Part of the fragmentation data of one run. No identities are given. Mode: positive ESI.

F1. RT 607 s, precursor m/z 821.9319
158.965[333], 220.834[377], 226.948[999], 257.990[363], 265.958[318]
329.168[363], 335.189[296], 342.301[296], 350.884[399], 411.264[326]
415.216[296], 416.372[311], 424.483[296], 453.285[333], 458.775[355]
494.563[311], 497.355[326], 519.351[318], 535.280[311], 535.340[333]
551.514[340], 619.057[318], 635.608[311], 682.434[311], 718.709[303]
785.103[296], 787.028[326], 819.501[644]

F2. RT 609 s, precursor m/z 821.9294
123.117[492], 179.030[365], 200.949[357], 226.949[999], 336.925[341]
338.344[381], 380.204[388], 401.301[325], 421.129[365], 430.912[761]
437.500[373], 467.297[507], 468.791[452], 540.255[325], 554.566[341]
563.457[349], 603.208[349], 634.305[420], 645.384[325], 667.546[325]
687.497[349], 688.811[357], 758.378[365], 787.068[357], 793.002[317]
801.672[396], 819.492[452], 819.548[547]

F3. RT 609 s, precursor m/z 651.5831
132.093[230], 163.035[222], 221.142[235], 264.277[217], 287.150[213]
332.197[217], 430.920[282], 446.882[248], 473.232[443], 486.198[374]
503.242[500], 549.286[226], 559.268[999], 559.921[213], 560.152[248]
560.270[460], 561.280[308], 566.282[213], 579.304[256], 580.272[222]
587.257[786], 588.268[313], 595.375[226], 629.813[222], 633.311[608]
634.310[417], 648.448[222], 649.432[226]

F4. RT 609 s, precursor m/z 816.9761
184.070[650], 184.887[633], 198.974[633], 226.949[999], 245.087[600]
265.063[833], 275.208[666], 294.934[800], 329.241[683], 353.270[849]
362.944[616], 379.130[600], 400.301[783], 402.258[616], 428.239[683]
447.900[666], 474.781[600], 508.781[866], 516.906[833], 524.839[733]
528.791[749], 530.975[616], 539.289[666], 543.312[716], 559.446[683]
609.897[733], 627.249[666], 814.458[699]

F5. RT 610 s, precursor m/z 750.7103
226.950[85], 308.880[46], 320.861[75], 353.229[48], 406.268[40]
441.326[46], 443.163[45], 447.151[42], 469.088[42], 504.258[42]
525.282[53], 613.342[45], 653.330[43], 667.937[47], 679.408[42]
686.944[49], 693.349[94], 694.401[48], 707.378[41], 709.379[999]
709.617[41], 710.385[323], 711.377[526], 712.374[201], 713.384[65]
746.834[59], 748.491[78], 748.541[44]

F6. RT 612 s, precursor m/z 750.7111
155.921[57], 158.963[71], 184.070[93], 226.942[93], 227.961[65]
243.172[60], 277.143[70], 277.170[98], 289.224[56], 294.934[55]
412.791[56], 430.909[66], 480.853[56], 500.418[61], 557.438[57]
653.309[60], 693.345[65], 695.345[88], 709.379[999], 710.383[498]
711.381[668], 712.374[330], 713.371[93], 725.490[62], 731.511[69]
747.506[60], 748.524[59], 748.617[55]

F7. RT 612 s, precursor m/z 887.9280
181.083[73], 226.951[201], 301.141[66], 317.253[90], 352.904[75]
393.289[63], 410.481[69], 413.264[650], 414.265[238], 419.256[63]
482.793[69], 494.567[342], 495.299[999], 495.567[169], 496.302[338]
496.567[98], 497.304[200], 518.509[72], 531.246[104], 560.237[100]
591.257[212], 592.250[146], 609.276[214], 679.418[76], 821.617[86]
884.738[76], 885.573[114], 885.650[65]

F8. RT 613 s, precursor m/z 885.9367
216.070[54], 228.963[55], 281.290[54], 316.202[54], 362.924[71]
380.228[55], 410.464[59], 413.262[524], 413.342[61], 414.267[131]
436.328[56], 478.283[65], 480.549[88], 490.392[58], 494.565[999]
495.300[888], 495.567[425], 495.658[58], 496.303[558], 498.293[86]
499.236[59], 499.405[56], 532.243[76], 540.899[56], 591.256[140]
592.263[70], 642.239[65], 817.555[59]

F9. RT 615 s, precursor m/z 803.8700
158.965[86], 173.110[49], 226.952[115], 245.932[44], 297.729[43]
301.141[62], 302.140[49], 303.172[40], 356.266[46], 395.341[41]
398.040[40], 407.279[40], 413.266[999], 414.273[273], 415.269[109]
430.907[76], 500.904[41], 566.879[54], 692.657[40], 706.298[40]
762.154[41], 800.506[43], 800.571[48]

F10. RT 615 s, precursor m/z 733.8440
151.023[341], 158.964[416], 226.949[999], 228.193[316], 232.809[391]
263.130[400], 306.887[599], 308.898[341], 309.133[383], 309.199[449]
323.146[333], 345.228[325], 391.272[366], 394.242[375], 449.262[416]
458.282[383], 495.579[341], 507.365[366], 521.345[325], 522.605[325]
523.665[408], 604.358[341], 620.480[366], 626.306[425], 645.511[541]
698.993[333], 730.461[325], 732.032[325]

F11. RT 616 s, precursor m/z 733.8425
142.937[344], 157.064[370], 158.961[285], 198.074[318], 226.954[999]
245.071[279], 253.878[272], 262.933[259], 273.159[266], 294.934[350]
304.170[246], 309.104[259], 336.933[253], 362.929[253], 387.185[272]
430.907[460], 452.376[279], 465.256[292], 494.250[272], 494.557[454]
495.576[253], 498.431[272], 575.425[357], 653.798[285], 668.796[292]
698.975[363], 714.460[272], 730.640[292]

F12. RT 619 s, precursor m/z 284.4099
79.056[802], 95.081[636], 111.113[742], 142.101[999], 144.024[817]
166.855[530], 167.177[682], 168.171[621], 180.805[924], 184.998[500]
188.109[621], 209.904[636], 219.246[560], 239.148[606], 242.069[575]
265.255[591], 266.281[530], 268.258[591], 277.895[848], 282.280[682]

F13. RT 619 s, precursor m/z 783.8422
226.951[518], 239.047[317], 272.101[335], 279.230[335], 285.241[384]
301.087[378], 315.105[463], 317.081[359], 373.109[755], 378.913[317]
385.089[335], 385.183[347], 429.170[706], 443.190[420], 457.211[420]
469.278[475], 485.260[365], 497.313[420], 525.345[414], 527.297[420]
541.313[402], 569.333[585], 612.373[359], 641.378[414], 682.427[414]
723.437[439], 765.505[439], 781.571[999]

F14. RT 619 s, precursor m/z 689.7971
104.092[636], 175.074[636], 226.952[999], 228.962[597], 308.028[610]
331.201[506], 333.940[519], 336.852[532], 350.814[610], 373.313[584]
413.272[519], 435.306[610], 443.213[636], 451.170[558], 477.291[714]
550.245[610], 553.849[584], 570.223[545], 585.275[532], 602.260[558]
619.443[506], 624.764[610], 671.603[610], 672.616[532], 686.581[597]
687.433[545], 687.519[558], 687.560[740]

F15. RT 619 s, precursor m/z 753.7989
54.981[69], 126.091[67], 151.155[64], 230.054[79], 313.267[69]
393.254[65], 411.091[62], 432.268[71], 436.751[60], 498.910[64]
557.222[64], 598.392[75], 655.322[72], 673.853[65], 690.526[68]
693.365[100], 694.330[78], 709.377[615], 709.499[128], 710.382[313]
710.522[108], 711.377[999], 711.701[61], 712.383[364], 713.410[78]
745.163[64], 751.407[91], 751.540[119]

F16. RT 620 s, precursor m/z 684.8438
138.069[666], 144.108[634], 155.067[430], 158.962[430], 174.072[644]
191.069[569], 220.940[419], 226.878[440], 311.302[999], 316.930[440]
321.235[451], 333.948[451], 341.863[494], 446.350[473], 485.428[473]
492.181[473], 515.893[451], 537.322[591], 545.090[440], 583.368[516]
613.364[473], 620.915[473], 626.416[430], 629.313[494], 639.432[440]
651.764[505], 654.505[505], 683.246[430]

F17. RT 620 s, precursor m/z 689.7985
81.086[762], 112.105[512], 203.099[562], 226.952[712], 264.274[587]
289.176[537], 298.124[537], 309.281[724], 311.291[637], 313.267[612]
339.044[537], 339.164[637], 367.252[562], 413.313[574], 434.335[524]
435.277[612], 438.204[574], 481.552[549], 504.406[599], 518.296[649]
522.599[562], 541.380[562], 656.482[524], 686.430[737], 686.527[936]
687.363[549], 687.453[999], 687.956[587]

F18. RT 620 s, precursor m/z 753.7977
157.124[92], 177.137[114], 184.895[111], 226.954[116], 271.701[107]
285.231[88], 313.271[90], 314.283[99], 330.842[90], 343.130[105]
379.925[167], 494.555[120], 500.961[116], 502.330[114], 515.319[90]
566.940[99], 631.437[90], 670.655[96], 689.518[148], 709.381[999]
709.496[184], 710.380[817], 711.250[103], 711.375[881], 711.504[92]
712.377[577], 714.388[137], 742.369[94]

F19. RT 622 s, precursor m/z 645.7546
58.999[404], 126.089[375], 207.100[384], 226.947[999], 238.902[375]
252.880[557], 262.266[394], 330.676[394], 333.192[432], 333.283[471]
415.322[356], 430.920[413], 442.876[365], 471.185[375], 488.164[519]
501.344[413], 508.135[356], 517.372[423], 528.383[365], 556.494[404]
575.716[461], 575.959[365], 585.468[432], 589.442[384], 611.407[375]
629.019[404], 642.427[490], 642.591[413]

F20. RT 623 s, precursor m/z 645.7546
133.090[709], 158.961[757], 164.921[790], 241.196[741], 260.239[661]
302.881[693], 308.891[629], 313.271[677], 362.932[790], 372.158[661]
388.851[709], 413.253[612], 442.301[773], 442.883[661], 444.849[612]
457.844[596], 470.305[645], 485.320[661], 528.499[645], 568.482[629]
575.459[822], 612.343[790], 627.574[612], 630.793[661], 634.863[629]
641.544[629], 643.344[741], 643.400[999]

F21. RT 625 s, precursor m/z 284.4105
106.999[621], 143.943[575], 172.096[590], 190.121[590], 199.006[666]
206.972[605], 208.144[530], 215.199[545], 219.208[590], 222.123[666]
240.239[590], 243.882[999], 244.991[605], 250.793[878], 265.178[605]
278.912[954]

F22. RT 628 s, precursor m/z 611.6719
135.003[589], 158.963[961], 189.042[653], 200.862[538], 204.065[576]
245.122[692], 270.001[551], 270.247[602], 288.301[615], 296.724[564]
301.211[538], 327.151[512], 362.926[551], 414.269[551], 416.349[576]
416.439[564], 472.888[589], 488.926[525], 491.230[525], 507.307[602]
551.325[525], 572.860[576], 590.710[525], 608.450[551], 608.502[846]
608.928[896], 609.457[999], 609.511[589]

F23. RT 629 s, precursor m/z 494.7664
158.961[380], 225.125[96], 226.950[999], 240.272[89], 242.285[87]
254.287[101], 270.315[219], 287.960[101], 288.923[112], 306.279[96]
329.656[87], 362.934[197], 381.334[96], 381.808[98], 389.070[112]
409.668[89], 427.268[152], 445.932[98], 452.198[112], 453.777[132]
456.371[152], 460.282[103], 461.303[89], 471.794[96], 491.268[107]
491.398[96], 492.545[215], 493.222[92]

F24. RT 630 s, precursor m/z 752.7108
97.097[95], 157.099[88], 226.952[174], 258.099[108], 288.169[103]
303.276[118], 327.878[110], 329.245[95], 355.128[90], 362.921[121]
401.923[99], 471.146[105], 473.373[108], 509.585[103], 615.444[95]
683.444[112], 693.346[123], 709.375[999], 710.381[734], 711.277[93]
711.376[644], 712.384[207], 713.384[99], 731.500[90], 732.599[93]
749.523[99], 749.663[93], 750.397[105]

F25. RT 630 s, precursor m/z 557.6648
158.961[586], 210.146[528], 216.916[425], 218.922[528], 219.175[632]
226.949[460], 248.124[586], 275.026[471], 288.918[597], 331.284[402]
335.291[425], 352.803[506], 372.844[448], 380.215[609], 418.328[540]
421.843[448], 423.340[482], 425.136[471], 488.779[448], 490.175[460]
521.385[551], 537.432[436], 539.848[563], 553.875[999], 554.378[563]
554.538[471], 554.894[460], 555.350[609]

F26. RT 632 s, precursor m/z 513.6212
90.975[518], 142.934[470], 215.175[602], 226.952[566], 236.873[554]
243.945[771], 263.201[422], 272.147[734], 274.806[482], 280.226[566]
285.240[518], 285.856[470], 308.894[470], 313.260[457], 318.804[470]
354.809[422], 363.786[470], 453.792[710], 465.355[602], 466.497[445]
484.723[470], 510.574[999], 510.834[494], 511.306[518], 511.336[530]
511.354[662], 511.583[662], 511.817[506]

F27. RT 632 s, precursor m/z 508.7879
142.940[454], 185.014[467], 185.897[467], 210.109[519], 226.954[999]
227.958[519], 243.115[584], 270.310[441], 278.184[584], 306.908[688]
371.161[519], 373.217[778], 399.768[493], 429.133[454], 438.242[532]
439.152[376], 444.148[480], 449.789[571], 467.185[752], 492.422[389]
495.472[752], 498.657[648], 500.351[506], 506.383[467], 506.517[519]
506.557[752]

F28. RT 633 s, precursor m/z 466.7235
172.943[450], 214.260[593], 215.257[461], 226.947[527], 239.149[736]
242.285[472], 244.760[450], 252.270[582], 259.919[626], 270.315[516]
279.910[494], 302.313[483], 323.000[527], 331.719[483], 367.417[450]
374.206[560], 398.655[494], 399.200[461], 401.107[483], 422.957[461]
423.984[582], 434.286[582], 442.418[571], 450.883[681], 461.697[450]
461.816[516], 463.290[999], 464.313[955]

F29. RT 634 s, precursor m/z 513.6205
142.942[328], 174.096[328], 226.953[999], 231.018[268], 243.937[268]
253.881[355], 290.922[288], 306.901[308], 310.887[282], 313.976[315]
316.793[275], 331.176[275], 352.856[275], 384.379[255], 443.054[315]
444.203[288], 445.353[315], 471.393[262], 475.012[262], 476.800[262]
487.865[275], 492.553[369], 509.608[295], 510.313[436], 510.555[429]
510.840[489], 511.316[315], 511.831[275]

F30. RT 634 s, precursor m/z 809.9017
129.991[400], 133.083[365], 146.114[417], 158.963[573], 175.960[443]
183.081[400], 184.070[365], 208.000[504], 215.021[382], 226.955[999]
232.090[365], 242.921[391], 265.956[365], 268.842[365], 270.973[426]
311.257[391], 330.159[382], 357.205[391], 403.222[382], 475.194[461]
558.440[365], 578.834[426], 659.458[408], 667.542[469], 679.395[374]
752.456[443], 794.293[452], 797.785[417]

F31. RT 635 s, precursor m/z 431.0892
90.974[57], 135.118[55], 151.099[56], 158.963[179], 167.141[55]
176.975[56], 177.110[55], 196.010[56], 226.951[999], 227.013[59]
227.954[75], 233.222[62], 247.138[79], 247.173[78], 265.262[49]
292.966[56], 294.938[82], 311.303[112], 320.862[100], 371.272[59]
373.161[60], 393.358[51], 411.352[51], 415.254[56], 428.759[56]
429.163[51], 429.321[101], 429.369[110]

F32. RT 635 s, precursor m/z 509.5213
139.072[389], 142.938[525], 158.973[355], 256.295[449], 257.107[322]
270.312[347], 289.177[440], 306.897[322], 308.887[330], 371.169[339]
373.211[423], 377.119[364], 378.051[389], 414.767[508], 440.153[398]
444.082[347], 453.791[432], 463.812[339], 464.395[474], 467.350[830]
469.973[339], 470.370[355], 480.384[364], 502.871[457], 507.190[339]
507.320[999], 507.518[339], 507.854[347]

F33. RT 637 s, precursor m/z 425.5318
169.105[521], 175.104[840], 192.942[579], 220.064[652], 223.183[666]
226.949[637], 239.165[594], 254.970[521], 288.904[738], 296.321[652]
312.864[999], 328.283[594], 337.120[594], 341.199[579], 357.143[695]
358.226[709], 359.156[348], 360.316[608], 364.775[565], 377.463[521]
385.186[492], 385.243[594], 386.185[521], 402.987[579], 423.208[622]

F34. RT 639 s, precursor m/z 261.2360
54.999[799], 160.084[719], 187.058[879], 188.974[739], 193.002[799]
243.881[999], 259.031[699], 259.110[919]

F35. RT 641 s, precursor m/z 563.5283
142.938[416], 144.946[196], 158.964[701], 226.950[779], 270.247[232]
294.940[277], 320.865[183], 362.930[999], 362.967[281], 430.877[183]
430.911[391], 431.908[281], 433.202[200], 434.258[326], 435.260[391]
461.231[220], 465.262[265], 510.428[212], 520.273[183], 520.611[208]
523.288[232], 535.275[416], 535.311[575], 536.311[383], 548.263[183]
560.399[538], 560.494[188], 561.386[281]

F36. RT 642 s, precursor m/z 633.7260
107.964[178], 138.950[183], 145.068[227], 158.964[999], 184.884[165]
199.090[196], 226.948[865], 278.112[178], 293.879[196], 294.935[210]
301.180[241], 324.256[165], 362.925[709], 377.185[174], 381.164[241]
430.915[843], 444.258[214], 459.327[236], 495.842[192], 498.897[616]
507.334[330], 567.473[192], 599.404[281], 599.862[187], 630.467[210]
631.412[245], 631.447[401], 631.574[339]

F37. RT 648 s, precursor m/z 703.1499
142.939[112], 157.096[94], 158.961[202], 187.036[90], 226.949[957]
228.968[102], 274.970[110], 280.892[108], 330.137[125], 352.889[94]
353.801[108], 362.927[519], 363.927[123], 369.233[112], 430.913[999]
431.918[144], 465.238[104], 498.901[406], 546.363[98], 566.698[94]
566.888[293], 669.462[123], 699.494[90], 699.580[135], 700.438[92]
700.486[94], 701.380[175], 701.484[150]

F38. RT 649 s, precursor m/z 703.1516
112.122[114], 158.965[324], 159.970[98], 207.131[112], 226.951[511]
228.965[110], 235.100[120], 263.194[98], 276.034[100], 294.940[112]
296.960[120], 362.879[98], 362.925[336], 373.194[100], 396.052[118]
430.914[999], 431.917[130], 498.901[244], 566.889[242], 567.465[110]
596.384[132], 639.416[96], 683.619[104], 699.575[116], 699.981[100]
700.470[164], 700.562[144], 701.406[156]

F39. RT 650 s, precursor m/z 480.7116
96.039[174], 103.982[187], 141.111[234], 150.934[183], 184.891[183]
185.135[183], 213.189[268], 222.071[234], 229.233[208], 256.262[374]
256.302[217], 275.884[217], 341.340[166], 363.322[170], 378.308[191]
382.281[213], 384.685[166], 404.343[217], 411.113[166], 440.651[183]
441.296[999], 442.305[361], 444.310[221], 444.653[204], 450.243[225]
465.383[174], 478.281[349], 478.527[170]

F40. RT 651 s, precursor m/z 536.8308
158.972[333], 200.858[320], 226.952[266], 262.055[360], 264.926[326]
270.320[313], 276.129[266], 282.324[380], 318.794[366], 319.798[340]
336.796[353], 336.923[280], 350.369[260], 371.158[260], 399.376[306]
403.247[273], 404.915[280], 453.770[266], 469.289[300], 469.359[999]
470.368[433], 471.365[260], 492.542[266], 493.262[326], 495.306[260]
504.296[293], 533.398[320], 535.322[306]

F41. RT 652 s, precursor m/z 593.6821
108.055[221], 117.091[236], 138.026[622], 142.939[363], 153.017[231]
164.920[698], 182.085[250], 184.886[245], 226.948[349], 265.270[283]
282.287[221], 295.166[221], 320.866[231], 366.267[278], 398.216[255]
456.842[240], 511.276[330], 513.300[335], 524.833[321], 575.426[476]
576.573[947], 590.059[288], 590.445[999], 590.899[330], 591.406[523]
591.446[627], 591.635[245], 591.896[226]

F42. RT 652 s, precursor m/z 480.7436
226.955[266], 229.233[292], 256.259[487], 256.301[260], 327.203[253]
338.152[266], 342.204[253], 352.816[331], 365.198[253], 382.296[234]
416.956[338], 423.327[266], 441.299[999], 442.300[798], 461.826[279]
463.963[260], 478.319[260], 478.359[279]

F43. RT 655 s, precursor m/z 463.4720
125.096[397], 158.963[443], 193.004[465], 195.124[567], 207.025[397]
226.947[999], 242.282[919], 250.877[420], 260.707[408], 273.197[477]
313.161[500], 389.230[647], 393.193[465], 396.808[579], 399.194[397]
418.949[431], 449.345[408], 451.963[420], 461.245[408], 461.295[443]
461.401[522], 461.780[397]

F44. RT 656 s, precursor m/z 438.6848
135.078[514], 155.101[661], 214.253[764], 236.995[602], 242.284[455]
244.090[999], 273.049[720], 279.159[529], 295.318[720], 309.036[749]
315.160[544], 318.216[734], 331.181[779], 340.347[588], 344.715[632]
357.147[691], 360.309[514], 379.217[514], 400.267[544], 431.889[558]
436.392[617], 436.488[588]

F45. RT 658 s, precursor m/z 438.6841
149.026[983], 198.151[629], 206.043[612], 207.010[709], 215.098[677]
226.957[693], 227.956[725], 253.220[612], 260.025[903], 260.192[693]
267.930[629], 270.306[677], 282.921[806], 292.905[838], 296.324[693]
301.170[677], 322.879[645], 347.795[661], 357.146[790], 371.164[854]
372.169[999], 373.180[838], 381.300[693], 388.781[629], 389.174[612]
424.469[661], 434.469[693], 435.793[822]

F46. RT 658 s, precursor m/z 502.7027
150.060[451], 158.965[719], 184.890[731], 205.127[695], 214.970[512]
226.945[439], 235.129[463], 252.874[939], 256.297[439], 275.117[634]
301.177[439], 320.858[560], 338.862[512], 338.983[585], 347.224[500]
362.915[463], 375.201[488], 388.842[439], 389.178[488], 407.312[451]
414.245[512], 432.004[573], 438.234[451], 445.256[573], 462.339[536]
476.240[597], 496.190[512], 500.522[999]

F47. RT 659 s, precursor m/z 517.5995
89.883[148], 107.042[246], 177.086[235], 179.101[222], 221.077[272]
222.082[148], 226.951[424], 239.020[148], 239.089[999], 242.925[269]
243.937[212], 268.846[182], 275.157[135], 310.917[182], 329.708[175]
352.319[138], 362.938[155], 402.667[135], 424.776[141], 447.287[128]
453.152[135], 477.305[303], 478.324[141], 497.801[155], 514.532[128]
515.363[377], 515.522[135], 515.790[138]

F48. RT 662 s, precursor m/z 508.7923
142.944[448], 168.997[427], 179.103[510], 212.242[364], 233.059[520]
238.919[500], 243.946[427], 256.295[708], 271.315[448], 284.108[458]
284.296[531], 285.233[406], 302.183[520], 303.180[364], 317.162[448]
325.811[572], 355.366[500], 371.166[999], 380.322[520], 413.274[531]
423.174[520], 437.144[416], 439.149[832], 441.298[656], 445.429[385]
473.808[395], 506.411[458], 506.561[729]

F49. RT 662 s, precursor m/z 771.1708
117.093[76], 154.896[70], 158.966[130], 159.979[70], 173.154[115]
184.072[107], 189.092[87], 207.102[78], 226.951[999], 261.179[100]
285.179[89], 349.278[76], 350.234[70], 362.930[205], 409.307[74]
430.918[111], 447.388[83], 494.583[72], 496.169[81], 498.905[248]
499.903[187], 500.912[83], 566.891[146], 634.875[74], 685.441[96]
693.411[72], 702.879[111], 715.466[74]

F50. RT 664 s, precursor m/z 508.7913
121.100[493], 127.033[517], 185.035[482], 199.122[458], 227.119[423]
238.912[482], 249.284[435], 254.136[576], 256.260[470], 256.301[529]
258.818[470], 270.323[740], 270.981[458], 271.319[705], 300.850[552]
318.781[446], 347.878[446], 369.882[529], 371.160[658], 437.242[493]
439.153[858], 442.867[446], 451.788[999], 463.808[529], 465.322[458]
506.264[611], 506.565[811], 507.208[634]

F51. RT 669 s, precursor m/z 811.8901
95.091[285], 200.951[296], 201.033[435], 291.193[407], 301.092[764]
302.098[452], 329.109[452], 373.114[413], 377.265[469], 385.183[469]
415.152[380], 423.260[335], 430.203[296], 441.297[324], 497.303[675]
498.312[301], 513.263[558], 522.605[296], 532.399[285], 569.333[909]
614.379[285], 639.403[709], 669.425[357], 672.583[402], 776.842[290]
793.547[502], 809.557[474], 809.612[999]

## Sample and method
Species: Cyanobacteria
Acquired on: maXis
Preparation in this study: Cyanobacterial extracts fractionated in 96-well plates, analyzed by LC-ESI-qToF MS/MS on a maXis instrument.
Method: LC-ESI-qToF MS/MS, maXis
Project: Cyanobacteria
MassIVE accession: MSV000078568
